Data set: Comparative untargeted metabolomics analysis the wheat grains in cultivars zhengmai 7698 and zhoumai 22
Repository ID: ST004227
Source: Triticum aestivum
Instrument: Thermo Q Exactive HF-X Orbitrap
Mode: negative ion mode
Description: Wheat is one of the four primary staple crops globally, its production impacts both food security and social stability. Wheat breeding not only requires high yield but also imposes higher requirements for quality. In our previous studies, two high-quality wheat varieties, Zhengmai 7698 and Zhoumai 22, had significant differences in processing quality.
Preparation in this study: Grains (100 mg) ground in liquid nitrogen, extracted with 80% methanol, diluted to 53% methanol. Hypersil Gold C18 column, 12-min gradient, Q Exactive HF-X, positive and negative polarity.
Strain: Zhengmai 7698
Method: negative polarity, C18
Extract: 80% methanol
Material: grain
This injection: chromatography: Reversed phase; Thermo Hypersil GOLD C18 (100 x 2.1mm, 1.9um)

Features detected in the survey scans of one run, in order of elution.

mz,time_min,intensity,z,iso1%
327.291,9.64,1.6e6,-,-
104.401,9.64,1.3e6,-,-
812.626,9.64,1.2e6,-,-
353.342,9.64,1.0e6,-,-
471.312,9.65,4.0e6,1,33
299.259,9.65,1.3e6,-,-
345.205,9.66,1.8e6,-,-
297.243,9.68,5.2e6,1,18
1007.592,9.68,1.1e6,-,-
707.264,9.69,3.0e6,-,-
510.881,9.69,2.2e6,-,-
1055.604,9.69,2.2e6,1,29
447.252,9.70,3.3e6,1,22
775.252,9.70,2.1e6,1,40
639.277,9.71,7.9e6,1,33
597.305,9.71,5.2e6,1,31
1121.585,9.71,2.5e6,1,66
843.239,9.71,1.5e6,1,43
890.540,9.75,1.3e6,1,54
525.167,9.76,1.3e6,-,-
823.210,9.77,2.2e6,1,29
619.188,9.77,2.0e6,1,26
687.178,9.77,1.3e6,-,-
457.180,9.77,1.2e6,-,-
593.155,9.77,1.1e6,-,-
619.248,9.78,7.2e6,1,30
687.235,9.78,5.1e6,1,29
755.223,9.78,3.1e6,1,31
702.322,9.78,2.8e6,1,30
370.296,9.78,1.9e6,-,-
477.224,9.78,1.6e6,-,-
891.198,9.78,1.3e6,-,-
634.334,9.79,5.1e6,1,32
321.205,9.79,4.9e6,1,20
554.516,9.79,4.2e6,1,42
770.310,9.79,1.7e6,1,30
838.297,9.79,1.1e6,-,-
974.272,9.79,1.0e6,-,-
754.503,9.80,4.4e6,1,34
301.217,9.80,3.8e6,1,22
600.521,9.80,3.3e6,1,37
353.248,9.80,2.5e6,-,-
585.329,9.80,2.0e6,-,-
471.312,9.81,6.0e6,1,32
397.311,9.81,1.9e6,-,-
771.519,9.81,1.8e6,1,50
337.275,9.81,1.5e6,-,-
726.625,9.81,1.3e6,1,49
1423.885,9.81,1.3e6,1,59
854.830,9.81,1.1e6,-,-
812.626,9.81,1.1e6,-,-
491.410,9.81,1.0e6,-,-
445.405,9.82,4.7e6,1,34
367.264,9.82,2.3e6,1,38
427.322,9.82,1.4e6,-,-
461.363,9.82,1.1e6,-,-
269.249,9.82,1.1e6,-,-
159.084,9.82,1.1e6,-,-
299.259,9.83,3.4e6,1,20
299.026,9.83,2.7e6,-,-
152.995,9.83,2.0e6,-,-
832.508,9.83,1.8e6,1,54
583.494,9.83,1.7e6,1,43
1347.907,9.83,1.4e6,1,64
221.645,9.83,1.4e6,-,-
816.621,9.84,7.5e6,1,45
768.554,9.84,5.4e6,1,47
281.249,9.84,5.2e6,1,22
459.312,9.84,5.1e6,1,23
381.337,9.84,4.3e6,1,27
861.547,9.84,3.7e6,1,51
589.426,9.84,3.4e6,1,38
271.228,9.84,3.0e6,1,24
804.576,9.84,3.0e6,1,62
802.561,9.84,2.7e6,1,47
685.482,9.84,2.6e6,1,38
697.482,9.84,2.4e6,-,-
690.509,9.84,1.8e6,1,51
225.007,9.84,1.8e6,-,-
459.348,9.84,1.7e6,-,-
373.045,9.84,1.7e6,-,-
1004.624,9.84,1.4e6,1,70
559.473,9.84,1.3e6,-,-
415.322,9.84,1.2e6,-,-
795.561,9.84,1.2e6,-,-
658.890,9.84,1.2e6,-,-
495.310,9.84,1.1e6,-,-
998.722,9.84,1.0e6,1,62
1087.694,9.84,1.0e6,-,-
721.503,9.85,4.4e6,1,44
417.338,9.85,3.2e6,1,27
283.264,9.85,2.4e6,-,-
734.477,9.85,2.2e6,1,43
227.201,9.85,2.2e6,-,-
326.270,9.85,2.0e6,-,-
367.285,9.85,1.4e6,-,-
788.545,9.85,1.3e6,1,43
111.978,9.85,1.1e6,-,-
387.291,9.86,4.4e6,1,31
581.300,9.86,1.4e6,-,-
582.881,9.87,6.0e6,-,-
265.148,9.87,4.5e6,-,-
112.970,9.87,3.9e6,-,-
411.327,9.87,3.5e6,1,24
303.233,9.87,1.4e6,-,-
698.873,9.87,1.2e6,-,-
860.848,9.88,4.3e6,1,22
401.291,9.88,2.5e6,1,30
293.179,9.88,2.5e6,-,-
353.306,9.88,2.0e6,-,-
362.941,9.88,1.9e6,-,-
343.265,9.88,1.7e6,1,35
454.927,9.88,1.7e6,-,-
522.914,9.88,1.5e6,-,-
329.270,9.88,1.2e6,-,-
794.550,9.88,1.1e6,-,-
385.939,9.89,3.3e6,-,-
718.856,9.89,2.9e6,1,28
758.868,9.89,1.6e6,-,-
386.940,9.89,1.5e6,-,-
562.899,9.89,1.4e6,-,-
339.291,9.89,1.1e6,-,-
443.317,9.90,4.7e6,1,29
650.869,9.90,4.6e6,-,-
313.079,9.90,3.6e6,1,22
578.869,9.90,2.1e6,-,-
786.843,9.90,1.8e6,1,34
714.845,9.90,1.6e6,-,-
224.027,9.90,1.6e6,-,-
996.822,9.90,1.5e6,-,-
690.880,9.90,1.3e6,-,-
698.486,9.90,1.1e6,-,-
655.159,9.90,1.1e6,1,44
115.920,9.91,6.7e6,-,-
514.893,9.91,6.0e6,-,-
149.009,9.91,5.2e6,-,-
394.891,9.91,2.5e6,-,-
442.894,9.91,2.0e6,-,-
646.857,9.91,1.4e6,-,-
469.251,9.91,1.2e6,-,-
166.040,9.91,1.1e6,-,-
297.047,9.92,2.4e6,-,-
190.928,9.92,1.9e6,-,-
409.332,9.92,1.8e6,1,30
630.886,9.92,1.5e6,-,-
426.923,9.92,1.4e6,-,-
225.025,9.92,1.2e6,-,-
277.123,9.92,1.0e6,-,-
792.861,9.93,7.7e6,1,16
309.205,9.93,4.2e6,1,17
493.372,9.93,2.7e6,1,34
928.836,9.93,2.3e6,1,27
494.911,9.93,1.5e6,-,-
513.168,9.93,1.3e6,-,-
121.028,9.94,6.7e6,-,-
354.301,9.94,3.9e6,1,23
411.348,9.94,2.8e6,1,27
793.547,9.94,2.0e6,-,-
326.903,9.94,1.4e6,-,-
609.558,9.94,1.3e6,-,-
471.385,9.94,1.1e6,-,-
465.341,9.95,3.6e6,1,32
389.343,9.95,3.2e6,1,29
457.296,9.95,2.6e6,1,30
601.396,9.95,1.9e6,-,-
475.364,9.95,1.4e6,-,-
553.270,9.95,1.4e6,1,31
323.259,9.95,1.2e6,-,-
823.133,9.96,6.0e6,1,29
552.500,9.96,3.4e6,1,45
419.353,9.96,3.4e6,1,32
891.120,9.96,2.7e6,-,-
959.109,9.96,2.1e6,-,-
485.316,9.96,1.7e6,-,-
664.626,9.96,1.6e6,1,43
221.642,9.96,1.5e6,-,-
749.129,9.96,1.3e6,-,-
609.512,9.96,1.2e6,-,-
817.116,9.96,1.1e6,-,-
555.390,9.96,1.1e6,-,-
755.146,9.97,8.1e6,1,34
680.620,9.97,7.0e6,1,41
429.301,9.97,3.8e6,1,29
1057.367,9.97,2.8e6,1,37
678.605,9.97,2.6e6,-,-
545.166,9.97,2.5e6,1,24
613.153,9.97,2.4e6,-,-
701.484,9.97,2.2e6,-,-
425.164,9.97,1.8e6,-,-
681.141,9.97,1.8e6,-,-
710.630,9.97,1.8e6,-,-
652.626,9.97,1.2e6,1,42
325.275,9.97,6.0e6,1,19
921.393,9.97,4.7e6,1,42
989.380,9.97,3.2e6,1,42
393.213,9.97,1.6e6,-,-
541.154,9.97,1.3e6,-,-
853.405,9.98,8.2e6,1,38
409.191,9.98,7.9e6,1,20
842.673,9.98,5.8e6,1,51
